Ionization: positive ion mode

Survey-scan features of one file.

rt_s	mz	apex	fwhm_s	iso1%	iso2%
97	130.973	3.5e1	5	-	-
97	130.054	2.8e1	7	-	-
97	104.110	1.0e1	6	-	-
97	153.042	1.1e1	3	-	-
98	170.077	1.3e1	4	-	-
98	111.032	1.2e1	6	-	-
98	104.116	8.1e0	6	-	-
99	143.957	2.5e1	3	-	-
99	139.992	5.1e0	5	-	-
100	213.958	6.1e0	4	-	-
101	157.018	9.1e0	6	-	-
101	128.956	3.4e1	16	-	-
101	127.046	7.1e0	6	-	-
102	124.056	1.0e1	3	-	-
102	139.967	9.1e0	4	-	-
102	117.937	1.4e1	3	-	-
103	275.874	6.1e0	3	-	-
103	115.041	4.1e0	3	-	-
104	118.948	7.9e0	4	-	-
104	129.962	7.1e0	3	-	-
104	111.981	7.1e0	4	-	-
105	117.941	1.3e1	4	-	-
106	139.012	1.3e1	4	-	-
106	142.964	7.1e0	3	-	-
106	143.956	1.4e1	5	-	-
106	145.961	1.1e1	6	-	-
107	129.946	4.1e0	2	-	-
108	117.938	1.6e1	6	-	-
108	145.934	1.4e1	6	-	-
108	348.055	1.2e1	5	-	-
109	141.963	5.1e1	8	-	-
109	107.959	5.1e0	4	-	-
109	190.076	6.1e0	6	-	-
110	696.020	1.9e1	3	-	-
110	130.052	3.7e1	7	-	-
110	313.553	1.8e1	4	-	-
110	515.100	1.5e1	4	-	-
110	172.062	6.2e0	2	-	-
111	261.048	1.2e1	5	-	-
111	114.075	6.1e0	6	-	-
111	186.956	1.6e1	7	-	-
111	333.117	1.5e1	3	-	-
112	297.072	7.2e0	4	-	-
112	229.147	2.7e1	4	-	-
112	268.062	5.1e0	4	-	-
112	297.060	4.2e0	5	-	-
113	145.014	7.8e0	6	-	-
113	112.958	9.1e0	3	-	-
114	308.071	5.0e1	5	-	-
114	119.054	3.3e1	3	-	-
114	219.130	1.8e1	2	-	-
114	381.063	9.1e0	5	-	-
115	289.959	4.9e1	4	-	-
115	409.064	1.1e1	5	-	-
115	102.100	7.1e0	4	-	-
115	549.193	8.1e0	5	-	-
116	113.969	4.9e1	13	-	-
116	247.118	1.0e1	3	-	-
116	159.035	1.0e1	4	-	-
116	117.934	7.1e0	5	-	-
117	170.046	3.6e1	2	-	-
117	186.958	1.8e1	10	-	-
117	130.968	3.3e1	7	-	-
117	128.957	3.3e1	6	-	-
118	205.031	2.9e1	7	-	-
118	102.098	6.1e0	3	-	-
118	219.039	5.1e0	2	-	-
119	462.238	1.9e1	4	-	-
120	237.080	6.1e0	3	-	-
120	141.959	4.0e1	6	-	-
120	247.121	2.0e1	3	-	-
120	121.068	1.7e1	3	-	-
120	159.966	5.4e0	6	-	-
121	130.972	4.1e1	25	-	-
122	141.965	4.1e1	10	-	-
122	128.952	3.0e1	5	-	-
122	114.975	1.2e1	5	-	-
122	143.964	9.1e0	9	-	-
123	258.137	2.1e1	3	-	-
124	111.030	1.8e1	5	-	-
125	115.972	8.1e0	8	-	-
125	137.046	1.0e1	4	-	-
126	143.958	8.3e0	5	-	-
126	100.515	7.1e0	3	-	-
126	163.087	6.1e0	4	-	-
126	101.049	6.1e0	3	-	-
126	241.146	1.7e1	3	-	-
127	141.962	5.1e1	20	-	-
127	117.939	9.2e0	7	-	-
127	128.956	4.1e1	12	-	-
127	261.146	1.7e1	4	-	-
128	114.974	1.8e1	4	-	-
128	346.097	3.6e1	3	-	-
128	145.930	1.2e1	3	-	-
128	156.970	5.1e0	4	-	-
129	158.001	1.1e1	4	-	-
129	139.967	5.1e0	4	-	-
129	128.952	3.1e1	6	-	-
129	102.096	9.1e0	5	-	-
129	102.020	8.1e0	6	-	-
129	120.082	4.1e0	4	-	-
130	186.956	1.8e1	7	-	-
130	100.512	6.1e0	5	-	-
131	123.050	9.1e0	2	-	-
131	322.065	5.1e0	7	-	-
132	111.988	8.7e0	10	-	-
133	139.991	4.1e0	7	-	-
133	111.026	1.7e1	9	-	-
134	117.938	1.2e1	4	-	-
135	139.027	9.1e0	5	-	-
135	129.952	5.1e0	5	-	-
135	158.003	1.3e1	3	-	-
135	156.967	6.1e0	10	-	-
136	115.968	1.1e1	2	-	-
138	128.953	4.3e1	2	-	-
138	202.951	9.1e0	5	-	-
138	110.020	5.1e0	6	-	-
138	186.954	1.9e1	4	-	-
138	241.875	8.1e0	3	-	-
138	149.960	5.4e0	3	-	-
139	159.963	9.6e0	4	-	-
140	538.093	4.3e1	4	-	-
140	140.045	7.4e0	4	-	-
141	331.171	7.1e0	3	-	-
141	208.934	7.0e0	5	-	-
141	128.956	4.6e1	3	-	-
141	117.942	1.3e1	5	-	-
142	145.932	1.4e1	3	-	-
142	117.934	6.8e0	6	-	-
142	130.011	5.1e0	6	-	-
142	130.971	4.7e1	21	-	-
142	130.049	5.1e0	5	-	-
143	210.921	7.1e0	3	-	-
143	113.968	5.1e1	26	-	-
144	186.149	6.1e0	5	-	-
144	179.054	1.0e1	4	-	-
145	185.933	5.1e0	2	-	-
146	186.954	2.1e1	8	-	-
146	102.099	6.1e0	6	-	-
147	117.939	8.2e0	6	-	-
148	128.958	4.1e1	4	-	-
149	141.963	4.7e1	43	-	-
149	145.935	1.5e1	9	-	-
149	100.513	6.1e0	3	-	-
149	131.974	5.1e0	7	-	-
149	159.973	8.1e0	4	-	-
149	138.055	7.7e0	4	-	-
150	114.977	1.1e1	5	-	-
150	158.003	9.5e0	4	-	-
151	111.991	9.8e0	5	-	-
151	286.165	2.5e1	3	-	-
151	186.149	5.1e0	7	-	-
152	116.075	1.7e1	4	-	-
153	111.024	1.8e1	6	-	-
155	149.063	3.5e1	3	-	-
155	103.060	2.1e1	4	-	-
155	112.021	4.6e0	5	-	-
155	338.091	1.3e1	5	-	-
156	130.968	4.2e1	5	-	-
156	102.093	1.3e1	5	-	-
157	128.956	4.1e1	10	-	-
157	182.961	6.1e0	5	-	-
157	102.099	1.0e1	6	-	-
158	145.933	1.6e1	4	-	-
158	281.103	7.1e0	5	-	-
159	295.126	1.2e1	4	-	-
159	139.031	9.1e0	6	-	-
160	203.141	2.2e1	3	-	-
160	155.000	1.3e1	5	-	-
160	112.965	1.5e1	3	-	-
160	137.028	1.3e1	2	-	-
160	339.058	1.2e1	3	-	-
161	111.027	2.0e1	10	-	-
163	139.027	1.2e1	11	-	-
163	100.516	1.0e1	6	-	-
163	147.052	6.1e0	8	-	-
164	441.122	2.7e1	3	-	-
165	130.970	4.7e1	9	-	-
166	112.022	5.1e0	6	-	-
167	115.966	9.0e0	4	-	-
167	110.026	7.7e0	4	-	-
167	141.961	3.9e1	5	-	-
168	219.045	5.0e1	3	-	-
168	114.972	1.3e1	7	-	-
168	143.117	5.1e0	3	-	-
168	126.960	4.1e0	5	-	-
168	303.874	5.1e0	5	-	-
169	159.030	1.6e1	3	-	-
169	102.098	7.1e0	6	-	-
170	128.958	4.5e1	4	-	-
173	159.024	1.8e1	4	-	-
173	132.100	8.7e0	3	-	-
173	346.173	8.1e0	4	-	-
175	159.961	1.2e1	6	-	-
175	112.965	1.1e1	7	-	-
175	236.934	8.1e0	4	-	-
175	275.869	6.1e0	4	-	-
176	111.024	1.9e1	3	-	-
176	130.010	7.1e0	6	-	-
176	102.022	6.1e0	4	-	-
177	320.130	1.3e1	4	-	-
177	202.950	8.0e0	5	-	-
177	102.095	7.3e0	10	-	-
177	143.959	4.3e0	5	-	-
177	115.969	1.2e1	6	-	-
177	110.022	1.1e1	10	-	-
177	476.141	9.9e0	3	-	-
178	186.959	2.1e1	7	-	-
179	111.027	2.3e1	4	-	-
179	424.158	5.1e0	3	-	-
181	112.022	1.0e1	10	-	-
181	169.974	9.8e0	4	-	-
181	139.026	9.5e0	9	-	-
182	102.017	9.1e0	5	-	-
183	146.058	6.1e0	3	-	-
183	757.087	5.1e0	4	-	-
183	101.055	4.4e0	4	-	-
183	102.134	6.1e0	4	-	-
184	145.937	1.3e1	3	-	-
184	302.186	7.1e0	3	-	-
186	111.027	2.4e1	5	-	-
186	112.964	1.4e1	7	-	-
186	102.094	7.1e0	6	-	-
187	229.147	3.4e1	7	-	-
188	154.995	9.5e0	6	-	-
188	157.086	5.1e0	6	-	-
189	158.004	1.4e1	18	-	-
190	700.118	1.7e1	5	-	-
190	193.923	5.1e0	5	-	-
191	186.955	2.1e1	10	-	-
191	169.973	6.1e0	4	-	-
191	441.057	5.1e0	5	-	-
192	128.955	4.6e1	21	-	-
192	114.976	1.1e1	14	-	-
193	146.064	2.7e1	4	-	-
194	209.090	1.6e1	3	-	-
194	307.159	2.8e1	3	-	-
194	131.972	6.1e0	8	-	-
195	411.077	2.9e1	4	-	-
195	102.128	5.1e0	4	-	-
196	159.964	9.1e0	5	-	-
196	114.971	1.5e1	7	-	-
196	117.937	8.1e0	3	-	-
196	130.014	6.1e0	4	-	-
197	145.932	1.5e1	7	-	-
198	120.081	5.1e0	8	-	-
198	169.979	9.8e0	10	-	-
199	130.968	4.1e1	12	-	-
199	359.215	3.9e1	2	-	-
199	100.514	6.5e0	4	-	-
200	186.959	2.6e1	9	-	-
200	115.971	1.6e1	4	-	-
202	131.979	5.1e0	5	-	-
203	141.961	4.4e1	18	-	-
203	112.020	1.4e1	10	-	-
204	195.907	5.1e0	5	-	-
204	100.514	6.1e0	4	-	-
205	111.991	1.4e1	9	-	-
205	128.957	4.9e1	13	-	-
205	111.024	2.9e1	16	-	-
205	159.966	7.1e0	4	-	-
206	599.134	9.1e0	5	-	-
206	114.969	9.1e0	5	-	-
207	102.096	1.2e1	4	-	-
207	145.934	1.2e1	3	-	-
208	111.028	2.4e1	4	-	-
208	171.990	8.1e0	5	-	-
208	321.146	7.0e0	2	-	-
208	102.018	5.1e0	6	-	-
209	236.933	7.1e0	6	-	-
209	202.957	6.1e0	6	-	-
209	147.048	2.8e1	5	-	-
209	111.986	1.0e1	7	-	-
210	186.955	3.3e1	6	-	-
210	112.959	8.1e0	4	-	-
211	100.512	8.1e0	3	-	-
211	171.994	8.1e0	5	-	-
212	611.112	1.3e1	3	-	-
213	141.963	3.8e1	9	-	-
213	130.012	7.1e0	6	-	-
213	117.967	6.1e0	4	-	-
214	594.755	7.4e0	3	-	-
214	263.126	6.1e0	3	-	-
215	279.129	1.2e1	4	-	-
216	110.023	1.1e1	18	-	-
216	139.029	1.0e1	8	-	-
216	159.962	1.0e1	3	-	-
216	208.939	5.6e0	3	-	-
217	436.149	4.7e1	7	-	-
217	158.000	1.4e1	3	-	-
218	585.543	6.4e0	3	-	-
220	186.957	2.8e1	6	-	-
220	112.964	1.2e1	2	-	-
220	368.080	1.1e1	3	-	-
221	437.159	1.6e1	5	-	-
221	112.021	1.1e1	3	-	-
221	100.513	7.6e0	4	-	-
222	128.954	4.9e1	10	-	-
222	293.100	1.6e1	3	-	-
222	102.017	6.1e0	6	-	-
223	111.992	1.3e1	6	-	-
223	655.138	9.9e0	3	-	-
224	149.027	6.1e0	7	-	-
225	111.026	2.7e1	5	-	-
226	130.971	5.1e1	50	-	-
226	158.002	1.1e1	4	-	-
227	115.970	1.1e1	3	-	-
228	154.999	1.0e1	5	-	-
228	408.147	1.4e1	5	-	-
229	604.106	4.9e1	4	-	-
229	141.963	3.8e1	16	-	-
229	596.112	2.1e1	4	-	-
229	1216.140	2.0e1	3	-	-
229	609.062	1.5e1	3	-	-
229	597.110	3.5e1	4	-	-
229	1214.095	3.5e1	2	-	-
229	635.032	3.3e1	3	-	-
229	1162.192	2.2e1	2	-	-
229	318.017	2.2e1	2	-	-
229	634.513	1.3e1	2	-	-
229	732.959	1.0e1	3	-	-
229	423.170	1.0e1	3	-	-
229	633.021	6.1e0	3	-	-
230	634.009	4.7e1	4	-	-
230	629.104	1.0e1	4	-	-
231	169.978	9.5e0	7	-	-
232	113.970	4.7e1	8	-	-
232	406.146	2.9e1	8	-	-
232	605.093	1.5e1	6	-	-
232	114.980	9.1e0	4	-	-
232	207.130	8.1e0	5	-	-
232	145.934	8.1e0	6	-	-
232	139.987	4.1e0	5	-	-
233	338.527	2.1e1	4	-	-
233	636.025	1.4e1	3	-	-
233	422.136	3.0e1	3	-	-
233	600.064	1.6e1	3	-	-
233	110.022	9.1e0	6	-	-
234	667.027	8.0e0	3	-	-
234	618.019	3.2e1	4	-	-
234	117.964	6.1e0	6	-	-
234	102.032	5.3e0	4	-	-
235	142.963	5.1e0	4	-	-
236	723.025	2.3e1	2	-	-
236	156.968	1.0e1	4	-	-
236	385.124	1.4e1	4	-	-
237	665.026	2.7e1	3	-	-
237	643.107	2.7e1	3	-	-
237	102.018	6.3e0	6	-	-
238	139.023	6.1e0	5	-	-
238	115.966	1.0e1	5	-	-
239	159.969	1.0e1	6	-	-
240	422.133	3.2e1	2	-	-
240	158.003	1.2e1	6	-	-
240	149.955	9.5e0	3	-	-
241	130.970	4.6e1	13	-	-
241	128.953	4.4e1	7	-	-
241	102.012	6.1e0	5	-	-
242	435.954	2.1e1	5	-	-
242	111.987	1.7e1	4	-	-
242	583.123	6.1e0	4	-	-
242	353.037	2.1e1	3	-	-
242	169.978	1.2e1	4	-	-
243	652.747	3.4e1	5	-	-
243	110.021	1.1e1	3	-	-
243	442.107	1.0e1	3	-	-
243	653.258	3.1e1	3	-	-
243	111.027	2.8e1	6	-	-
243	432.250	2.3e1	3	-	-
243	115.971	8.1e0	6	-	-
244	139.028	5.2e0	4	-	-
244	126.961	1.2e1	5	-	-
244	102.016	6.1e0	4	-	-
245	708.014	1.8e1	3	-	-
245	1693.289	3.5e1	3	-	-
247	925.120	3.0e1	3	-	-
248	611.113	2.8e1	5	-	-
248	111.022	2.6e1	4	-	-
248	112.019	1.7e1	8	-	-
248	139.994	8.1e0	4	-	-
249	159.099	6.1e0	4	-	-
250	143.969	6.1e0	4	-	-
250	159.971	6.1e0	4	-	-
251	618.015	5.1e1	3	-	-
251	664.017	3.6e1	4	53	-
251	1152.174	3.0e1	2	-	-
251	618.024	4.9e1	4	-	-
251	1183.140	2.6e1	3	-	-
251	130.007	6.1e0	4	-	-
251	898.092	5.1e0	3	-	-
252	588.094	3.7e1	6	38	-
252	303.134	3.1e1	3	-	-
252	715.959	7.1e0	5	-	-
252	186.956	2.5e1	8	-	-
254	115.967	1.2e1	5	-	-
254	481.220	2.1e1	2	-	-
255	110.025	1.0e1	7	-	-
255	128.955	4.5e1	21	-	-
256	237.186	3.3e1	3	-	-
256	112.959	1.2e1	4	-	-
